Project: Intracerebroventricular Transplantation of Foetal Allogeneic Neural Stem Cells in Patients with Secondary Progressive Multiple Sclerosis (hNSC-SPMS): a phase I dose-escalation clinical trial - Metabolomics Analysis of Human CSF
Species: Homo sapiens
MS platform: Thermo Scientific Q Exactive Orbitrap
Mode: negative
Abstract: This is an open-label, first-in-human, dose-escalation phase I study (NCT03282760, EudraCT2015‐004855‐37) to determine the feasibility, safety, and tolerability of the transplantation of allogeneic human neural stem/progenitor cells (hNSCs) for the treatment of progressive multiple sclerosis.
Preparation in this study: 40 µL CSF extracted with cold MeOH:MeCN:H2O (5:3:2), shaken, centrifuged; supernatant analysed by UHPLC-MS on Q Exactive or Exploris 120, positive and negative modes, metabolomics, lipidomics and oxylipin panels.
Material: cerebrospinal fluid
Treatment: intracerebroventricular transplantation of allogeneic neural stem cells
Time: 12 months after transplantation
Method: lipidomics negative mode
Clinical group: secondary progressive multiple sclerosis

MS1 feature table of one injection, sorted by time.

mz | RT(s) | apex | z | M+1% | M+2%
260.1162 | 42 | 7.6e3 | - | - | -
162.8925 | 43 | 8.1e4 | - | - | -
204.1138 | 43 | 5.2e4 | - | - | -
174.0665 | 43 | 3.4e4 | - | - | -
308.1983 | 43 | 1.2e4 | - | - | -
226.1559 | 43 | 1.0e4 | - | - | -
281.2489 | 43 | 8.5e3 | - | - | -
189.0664 | 43 | 8.4e3 | - | - | -
181.0611 | 43 | 8.2e3 | - | - | -
200.1733 | 43 | 8.0e3 | - | - | -
156.8939 | 43 | 5.0e4 | - | - | -
164.8946 | 43 | 3.8e4 | - | - | -
158.8922 | 43 | 3.4e4 | - | - | -
226.0287 | 43 | 1.1e4 | - | - | -
277.1561 | 43 | 9.4e3 | - | - | -
200.9033 | 43 | 9.0e3 | - | - | -
433.0190 | 43 | 8.0e3 | - | - | -
161.8932 | 44 | 3.3e4 | - | - | -
237.1438 | 44 | 1.2e4 | - | - | -
164.0901 | 44 | 9.2e3 | - | - | -
317.0371 | 44 | 8.3e3 | - | - | -
169.0610 | 44 | 1.7e4 | - | - | -
230.1044 | 44 | 1.3e4 | - | - | -
242.1045 | 44 | 1.1e4 | - | - | -
317.1624 | 44 | 9.8e3 | - | - | -
142.0400 | 44 | 9.4e3 | - | - | -
286.1314 | 44 | 7.3e3 | - | - | -
297.2438 | 44 | 1.6e4 | - | - | -
304.1670 | 44 | 1.0e4 | - | - | -
134.0712 | 45 | 1.2e4 | - | - | -
178.0867 | 45 | 1.0e4 | - | - | -
300.1472 | 45 | 8.8e3 | - | - | -
128.0341 | 45 | 8.8e3 | - | - | -
215.1398 | 45 | 8.3e3 | - | - | -
198.9049 | 45 | 1.4e4 | - | - | -
187.0618 | 45 | 9.9e3 | - | - | -
271.1202 | 45 | 9.2e3 | - | - | -
184.1084 | 46 | 1.6e4 | - | - | -
246.1357 | 46 | 9.1e3 | - | - | -
227.0219 | 46 | 8.5e3 | - | - | -
307.9586 | 46 | 8.1e3 | - | - | -
146.0349 | 46 | 8.0e3 | - | - | -
447.0823 | 47 | 9.1e3 | - | - | -
200.1732 | 47 | 8.4e3 | - | - | -
230.0934 | 47 | 8.3e3 | - | - | -
270.2158 | 47 | 9.9e3 | - | - | -
203.0820 | 47 | 8.1e3 | - | - | -
165.0854 | 47 | 1.1e4 | - | - | -
228.1141 | 47 | 9.1e3 | - | - | -
210.1326 | 47 | 7.2e3 | - | - | -
162.0664 | 48 | 3.6e4 | - | - | -
212.1402 | 48 | 1.6e4 | - | - | -
221.0928 | 48 | 9.8e3 | - | - | -
184.1166 | 48 | 9.7e3 | - | - | -
231.1431 | 48 | 7.4e3 | - | - | -
149.0710 | 48 | 9.2e4 | - | - | -
146.0714 | 48 | 3.2e4 | - | - | -
125.0708 | 48 | 3.1e4 | - | - | -
168.1134 | 48 | 2.3e4 | - | - | -
179.0930 | 48 | 2.1e4 | - | - | -
186.0666 | 48 | 1.2e4 | - | - | -
282.1826 | 48 | 1.1e4 | - | - | -
148.0870 | 48 | 1.0e4 | - | - | -
272.1514 | 48 | 9.5e3 | - | - | -
255.1252 | 48 | 9.3e3 | - | - | -
212.0932 | 48 | 8.7e3 | - | - | -
276.1466 | 48 | 8.6e3 | - | - | -
251.1151 | 48 | 7.5e3 | - | - | -
143.0452 | 49 | 7.2e4 | - | - | -
244.1203 | 49 | 1.6e4 | - | - | -
571.1115 | 49 | 1.0e4 | - | - | -
163.0505 | 49 | 8.7e3 | - | - | -
133.0508 | 49 | 1.1e4 | - | - | -
288.1469 | 49 | 1.0e4 | - | - | -
207.0772 | 49 | 8.7e3 | - | - | -
198.0880 | 49 | 8.5e3 | - | - | -
441.0178 | 49 | 8.5e3 | - | - | -
210.0880 | 49 | 7.9e3 | - | - | -
373.0106 | 49 | 7.4e3 | - | - | -
208.0975 | 49 | 7.3e3 | - | - | -
159.8929 | 49 | 5.3e4 | - | - | -
241.1193 | 49 | 1.4e4 | - | - | -
182.1009 | 49 | 1.1e4 | - | - | -
150.0663 | 50 | 1.1e5 | 1 | 9 | -
171.0768 | 50 | 1.2e4 | - | - | -
137.0345 | 50 | 1.1e4 | - | - | -
237.0438 | 50 | 1.1e4 | - | - | -
190.0616 | 50 | 9.2e3 | - | - | -
177.0855 | 50 | 7.8e3 | - | - | -
290.1624 | 50 | 7.6e3 | - | - | -
160.8918 | 50 | 6.0e4 | - | - | -
127.0865 | 50 | 4.1e4 | - | - | -
200.0930 | 50 | 9.7e3 | - | - | -
204.9034 | 51 | 2.5e4 | - | - | -
209.1040 | 51 | 1.0e4 | - | - | -
246.1010 | 51 | 8.3e3 | - | - | -
324.1931 | 51 | 8.1e3 | - | - | -
253.1196 | 51 | 8.6e3 | - | - | -
276.1718 | 51 | 1.3e4 | - | - | -
183.0668 | 51 | 9.3e3 | - | - | -
178.9775 | 51 | 8.4e3 | - | - | -
164.0821 | 53 | 1.0e5 | - | - | -
177.0770 | 53 | 4.2e4 | - | - | -
301.0602 | 53 | 9.7e3 | - | - | -
252.1719 | 53 | 9.7e3 | - | - | -
376.9877 | 53 | 8.2e3 | - | - | -
238.8701 | 53 | 1.1e4 | - | - | -
257.1406 | 53 | 9.6e3 | - | - | -
237.8711 | 54 | 9.5e3 | - | - | -
314.1626 | 54 | 8.5e3 | - | - | -
201.1241 | 54 | 8.6e3 | - | - | -
226.1084 | 54 | 8.2e3 | - | - | -
208.9499 | 54 | 8.0e3 | - | - | -
246.1356 | 54 | 7.8e3 | - | - | -
270.1544 | 54 | 7.7e3 | - | - | -
201.9038 | 55 | 1.6e4 | - | - | -
237.1438 | 55 | 9.1e3 | - | - | -
291.1829 | 55 | 7.9e3 | - | - | -
255.1966 | 55 | 1.7e4 | - | - | -
265.1310 | 55 | 9.7e3 | - | - | -
374.0454 | 55 | 8.7e3 | - | - | -
230.0934 | 55 | 7.5e3 | - | - | -
320.1982 | 55 | 1.0e4 | - | - | -
136.0393 | 55 | 8.4e3 | - | - | -
298.1774 | 56 | 1.1e4 | - | - | -
154.1057 | 56 | 1.1e4 | - | - | -
178.9775 | 56 | 8.6e3 | - | - | -
128.0341 | 56 | 8.3e3 | - | - | -
290.1625 | 56 | 8.2e3 | - | - | -
197.1542 | 56 | 7.6e3 | - | - | -
187.0976 | 57 | 1.1e4 | - | - | -
159.0139 | 57 | 2.8e4 | - | - | -
135.0440 | 57 | 8.1e3 | - | - | -
274.1314 | 57 | 7.0e3 | - | - | -
302.1624 | 57 | 1.1e4 | - | - | -
234.8720 | 57 | 8.5e3 | - | - | -
148.0870 | 57 | 7.4e3 | - | - | -
163.0868 | 58 | 8.2e4 | - | - | -
191.1184 | 58 | 1.1e4 | - | - | -
210.0880 | 58 | 9.1e3 | - | - | -
182.1009 | 58 | 8.4e3 | - | - | -
162.0187 | 58 | 7.9e3 | - | - | -
175.1332 | 58 | 7.5e3 | - | - | -
270.1360 | 58 | 1.1e4 | - | - | -
293.1763 | 58 | 1.1e4 | - | - | -
242.1510 | 58 | 9.4e3 | - | - | -
200.1733 | 58 | 8.2e3 | - | - | -
189.0664 | 58 | 7.3e3 | - | - | -
156.0769 | 58 | 7.2e3 | - | - | -
446.0851 | 59 | 1.6e4 | - | - | -
441.0177 | 59 | 9.3e3 | - | - | -
169.0861 | 59 | 8.8e3 | - | - | -
322.1775 | 59 | 1.4e4 | - | - | -
304.1670 | 59 | 9.4e3 | - | - | -
327.1928 | 59 | 9.0e3 | - | - | -
203.0821 | 59 | 8.6e3 | - | - | -
425.0404 | 59 | 8.2e3 | - | - | -
167.0897 | 60 | 1.3e4 | - | - | -
284.1701 | 60 | 7.6e3 | - | - | -
149.0598 | 60 | 7.4e3 | - | - | -
228.1141 | 60 | 1.0e4 | - | - | -
245.1296 | 60 | 8.5e3 | - | - | -
508.1213 | 60 | 8.4e3 | - | - | -
249.1438 | 60 | 7.9e3 | - | - | -
255.0547 | 61 | 1.8e4 | - | - | -
375.0247 | 61 | 1.3e4 | - | - | -
195.1385 | 61 | 1.1e4 | - | - | -
202.1443 | 61 | 8.8e3 | - | - | -
203.1185 | 61 | 7.6e3 | - | - | -
303.0237 | 61 | 7.5e3 | - | - | -
319.0338 | 61 | 6.3e4 | 1 | 19 | -
399.0401 | 61 | 1.6e4 | - | - | -
223.1336 | 61 | 1.4e4 | - | - | -
239.0770 | 61 | 1.2e4 | - | - | -
201.1030 | 61 | 9.8e3 | - | - | -
232.1554 | 61 | 7.8e3 | - | - | -
215.1399 | 61 | 6.8e3 | - | - | -
318.0364 | 62 | 9.9e4 | - | - | -
226.9867 | 62 | 4.7e4 | - | - | -
377.0584 | 62 | 2.1e4 | - | - | -
190.0616 | 62 | 8.0e3 | - | - | -
160.9346 | 62 | 1.1e4 | - | - | -
595.1215 | 62 | 1.1e4 | - | - | -
207.0772 | 62 | 7.9e3 | - | - | -
217.0979 | 63 | 1.2e4 | - | - | -
265.1672 | 63 | 8.6e3 | - | - | -
240.8707 | 64 | 1.3e4 | - | - | -
227.0935 | 64 | 8.8e3 | - | - | -
244.1554 | 64 | 8.8e3 | - | - | -
157.0347 | 64 | 3.5e4 | - | - | -
226.1445 | 64 | 1.7e4 | - | - | -
335.9752 | 64 | 9.9e3 | - | - | -
281.1873 | 64 | 9.7e3 | - | - | -
208.9499 | 64 | 9.4e3 | - | - | -
189.0067 | 64 | 1.1e4 | - | - | -
173.1036 | 64 | 7.9e3 | - | - | -
140.0706 | 65 | 7.3e4 | - | - | -
144.0655 | 65 | 2.1e4 | - | - | -
231.1345 | 65 | 1.8e4 | - | - | -
300.0439 | 65 | 1.7e4 | - | - | -
219.0069 | 65 | 1.7e4 | - | - | -
169.0861 | 65 | 9.1e3 | - | - | -
137.0709 | 65 | 1.3e5 | - | - | -
151.0866 | 65 | 6.7e4 | - | - | -
155.0816 | 65 | 4.4e4 | - | - | -
174.1128 | 65 | 2.6e4 | - | - | -
279.1717 | 65 | 1.7e4 | - | - | -
179.1182 | 65 | 1.3e4 | - | - | -
154.0864 | 66 | 6.5e4 | - | - | -
507.1215 | 66 | 2.5e4 | - | - | -
131.0603 | 66 | 2.2e4 | - | - | -
184.1167 | 66 | 1.4e4 | - | - | -
239.4446 | 66 | 9.8e4 | - | - | -
153.1023 | 66 | 9.3e4 | - | - | -
238.6727 | 66 | 7.6e4 | - | - | -
267.1716 | 66 | 2.9e4 | - | - | -
403.0534 | 66 | 2.3e4 | - | - | -
178.0614 | 66 | 1.8e4 | - | - | -
158.1257 | 66 | 1.6e4 | - | - | -
173.0922 | 66 | 1.0e4 | - | - | -
174.9916 | 66 | 4.6e4 | - | - | -
213.1240 | 66 | 3.0e4 | - | - | -
183.0768 | 66 | 2.8e4 | - | - | -
274.1565 | 66 | 2.4e4 | - | - | -
400.9446 | 66 | 2.1e4 | - | - | -
216.1236 | 66 | 1.9e4 | - | - | -
321.0624 | 67 | 1.3e5 | 1 | 14 | -
261.0417 | 67 | 9.1e4 | - | - | -
222.9358 | 67 | 8.1e4 | - | - | -
223.1226 | 67 | 6.1e4 | - | - | -
744.1402 | 67 | 2.8e4 | - | - | -
239.1642 | 67 | 2.5e4 | - | - | -
194.9051 | 67 | 2.4e4 | - | - | -
174.0011 | 67 | 2.4e4 | - | - | -
374.0452 | 67 | 2.1e4 | - | - | -
206.1293 | 67 | 2.0e4 | - | - | -
280.1668 | 67 | 2.0e4 | - | - | -
143.0814 | 67 | 1.8e4 | - | - | -
305.0314 | 67 | 1.7e4 | - | - | -
158.0714 | 67 | 1.6e4 | - | - | -
182.1008 | 67 | 1.3e4 | - | - | -
129.0909 | 67 | 7.9e3 | - | - | -
149.0709 | 67 | 8.2e4 | 1 | 13 | -
255.1350 | 67 | 3.9e4 | - | - | -
165.1024 | 67 | 3.8e4 | - | - | -
265.1557 | 67 | 2.9e4 | - | - | -
200.0822 | 67 | 2.4e4 | - | - | -
242.1395 | 67 | 2.4e4 | - | - | -
264.9517 | 67 | 2.3e4 | - | - | -
225.7570 | 67 | 2.0e4 | - | - | -
160.0971 | 67 | 1.9e4 | - | - | -
167.1180 | 67 | 1.9e4 | - | - | -
195.0772 | 67 | 1.7e4 | - | - | -
384.9500 | 67 | 1.4e4 | - | - | -
152.0900 | 67 | 1.0e4 | - | - | -
215.0092 | 68 | 2.7e4 | - | - | -
238.9567 | 68 | 2.5e4 | - | - | -
142.0863 | 68 | 1.6e4 | - | - | -
185.1286 | 68 | 1.5e4 | - | - | -
183.1132 | 68 | 1.0e5 | - | - | -
140.0705 | 68 | 8.6e4 | - | - | -
143.0451 | 68 | 7.8e4 | - | - | -
197.1290 | 68 | 5.0e4 | - | - | -
322.0509 | 68 | 5.0e4 | - | - | -
172.0970 | 68 | 3.4e4 | - | - | -
185.0925 | 68 | 3.1e4 | - | - | -
263.1516 | 68 | 3.0e4 | - | - | -
255.1718 | 68 | 2.0e4 | - | - | -
176.0822 | 68 | 6.8e4 | - | - | -
192.1137 | 68 | 5.9e4 | - | - | -
221.1292 | 68 | 5.3e4 | - | - | -
205.0976 | 68 | 4.3e4 | - | - | -
197.0927 | 68 | 4.0e4 | - | - | -
151.0502 | 68 | 3.9e4 | - | - | -
233.1292 | 68 | 2.7e4 | - | - | -
150.0550 | 68 | 2.1e4 | - | - | -
447.0645 | 68 | 2.0e4 | - | - | -
202.9029 | 68 | 1.7e4 | - | - | -
130.0861 | 68 | 1.0e4 | - | - | -
164.0819 | 69 | 1.1e5 | - | - | -
181.0976 | 69 | 9.0e4 | - | - | -
208.1083 | 69 | 5.5e4 | - | - | -
148.0758 | 69 | 5.4e4 | - | - | -
171.1131 | 69 | 3.9e4 | - | - | -
138.0549 | 69 | 3.4e4 | - | - | -
187.0870 | 69 | 2.7e4 | - | - | -
252.1354 | 69 | 2.6e4 | - | - | -
177.0662 | 69 | 2.4e4 | - | - | -
225.1603 | 69 | 2.3e4 | - | - | -
287.1517 | 69 | 2.0e4 | - | - | -
294.1824 | 69 | 2.0e4 | - | - | -
191.1282 | 69 | 1.7e4 | - | - | -
176.0918 | 69 | 1.7e4 | - | - | -
164.0899 | 69 | 1.7e4 | - | - | -
138.0742 | 69 | 1.6e4 | - | - | -
218.0936 | 69 | 1.5e4 | - | - | -
146.0348 | 69 | 1.2e4 | - | - | -
134.0599 | 69 | 1.1e4 | - | - | -
134.0712 | 69 | 8.1e3 | - | - | -
167.0817 | 69 | 7.3e4 | - | - | -
275.1145 | 69 | 3.2e4 | - | - | -
135.0552 | 69 | 3.0e4 | - | - | -
228.2049 | 69 | 2.6e4 | - | - | -
170.0926 | 69 | 1.5e4 | - | - | -
188.0922 | 69 | 1.4e4 | - | - | -
150.0662 | 70 | 1.1e5 | - | - | -
199.1333 | 70 | 3.4e4 | - | - | -
277.1666 | 70 | 2.1e4 | - | - | -
316.9788 | 70 | 1.7e4 | - | - | -
201.9035 | 70 | 1.6e4 | - | - | -
276.1715 | 70 | 1.6e4 | - | - | -
157.1224 | 70 | 7.0e4 | - | - | -
158.0812 | 70 | 2.7e4 | - | - | -
247.1200 | 70 | 2.0e4 | - | - | -
238.1198 | 70 | 1.7e4 | - | - | -
258.1356 | 70 | 1.4e4 | - | - | -
147.0663 | 70 | 1.0e4 | - | - | -
156.0657 | 71 | 2.3e4 | - | - | -
184.0095 | 71 | 2.2e4 | - | - | -
190.9853 | 71 | 1.7e4 | - | - | -
194.1296 | 71 | 1.6e4 | - | - | -
218.1291 | 71 | 1.5e4 | - | - | -
192.1020 | 71 | 1.4e4 | - | - | -
179.0558 | 71 | 1.4e4 | - | - | -
169.0859 | 71 | 1.2e4 | - | - | -
244.1557 | 71 | 1.1e4 | - | - | -
172.0509 | 71 | 9.1e3 | - | - | -
180.0655 | 71 | 6.5e3 | - | - | -
195.1134 | 71 | 7.2e4 | - | - | -
308.1618 | 71 | 2.1e4 | - | - | -
257.1510 | 71 | 2.1e4 | - | - | -
160.0870 | 71 | 1.6e4 | - | - | -
241.1196 | 71 | 1.4e4 | - | - | -
145.0971 | 71 | 1.4e4 | - | - | -
282.1826 | 71 | 1.3e4 | - | - | -
595.1211 | 71 | 1.2e4 | - | - | -
251.1512 | 71 | 1.1e4 | - | - | -
163.0503 | 71 | 1.0e4 | - | - | -
204.0777 | 71 | 8.9e3 | - | - | -
374.9918 | 71 | 1.9e4 | - | - | -
214.0979 | 71 | 1.8e4 | - | - | -
189.1239 | 71 | 1.2e4 | - | - | -
154.1057 | 71 | 1.2e4 | - | - | -
129.0545 | 71 | 9.6e3 | - | - | -
150.0912 | 71 | 8.8e3 | - | - | -
239.4432 | 72 | 9.0e4 | - | - | -
357.0139 | 72 | 2.9e4 | - | - | -
301.0057 | 72 | 2.8e4 | - | - | -
263.1401 | 72 | 1.5e4 | - | - | -
143.9902 | 72 | 1.4e4 | - | - | -
188.0042 | 72 | 9.2e3 | - | - | -
201.3222 | 72 | 2.4e4 | - | - | -
200.7268 | 72 | 1.4e4 | - | - | -
441.0172 | 72 | 1.3e4 | - | - | -
173.0922 | 72 | 1.2e4 | - | - | -
233.1048 | 72 | 9.2e3 | - | - | -
169.0974 | 72 | 6.9e4 | - | - | -
209.0931 | 72 | 2.5e4 | - | - | -
249.1239 | 72 | 1.5e4 | - | - | -
204.1231 | 72 | 1.3e4 | - | - | -
199.0976 | 72 | 1.0e4 | - | - | -
170.0716 | 72 | 8.8e3 | - | - | -
282.9947 | 73 | 1.6e4 | - | - | -
212.0746 | 73 | 1.6e4 | - | - | -
310.1775 | 73 | 1.5e4 | - | - | -
375.0419 | 73 | 1.1e4 | - | - | -
203.9043 | 73 | 1.0e4 | - | - | -
273.1360 | 73 | 2.0e4 | - | - | -
269.0134 | 73 | 1.8e4 | - | - | -
237.0435 | 73 | 1.4e4 | - | - | -
224.1029 | 73 | 1.4e4 | - | - | -
143.0813 | 73 | 1.2e4 | - | - | -
523.0804 | 73 | 1.2e4 | - | - | -
204.9397 | 73 | 9.1e3 | - | - | -
183.1380 | 73 | 8.9e3 | - | - | -
194.9814 | 74 | 1.5e4 | - | - | -
187.1079 | 74 | 1.4e4 | - | - | -
372.0661 | 74 | 1.4e4 | - | - | -
200.1731 | 74 | 1.4e4 | - | - | -
176.0919 | 74 | 1.2e4 | - | - | -
245.1404 | 74 | 1.1e4 | - | - | -
244.1559 | 74 | 9.4e3 | - | - | -
251.1402 | 74 | 2.1e4 | - | - | -
245.1294 | 74 | 1.9e4 | - | - | -
242.2210 | 74 | 1.7e4 | - | - | -
202.1077 | 74 | 1.5e4 | - | - | -
221.1040 | 74 | 1.4e4 | - | - | -
158.0352 | 74 | 1.2e4 | - | - | -
237.1609 | 74 | 1.2e4 | - | - | -
240.1356 | 74 | 1.2e4 | - | - | -
232.1556 | 74 | 8.0e3 | - | - | -
292.1670 | 75 | 1.5e4 | - | - | -
226.1196 | 75 | 1.4e4 | - | - | -
268.1665 | 75 | 1.3e4 | - | - | -
746.1376 | 75 | 1.2e4 | - | - | -
175.1333 | 75 | 9.9e3 | - | - | -
207.1242 | 75 | 8.5e3 | - | - | -
208.0967 | 75 | 8.3e3 | - | - | -
210.1325 | 75 | 1.2e4 | - | - | -
508.1217 | 75 | 1.4e4 | - | - | -
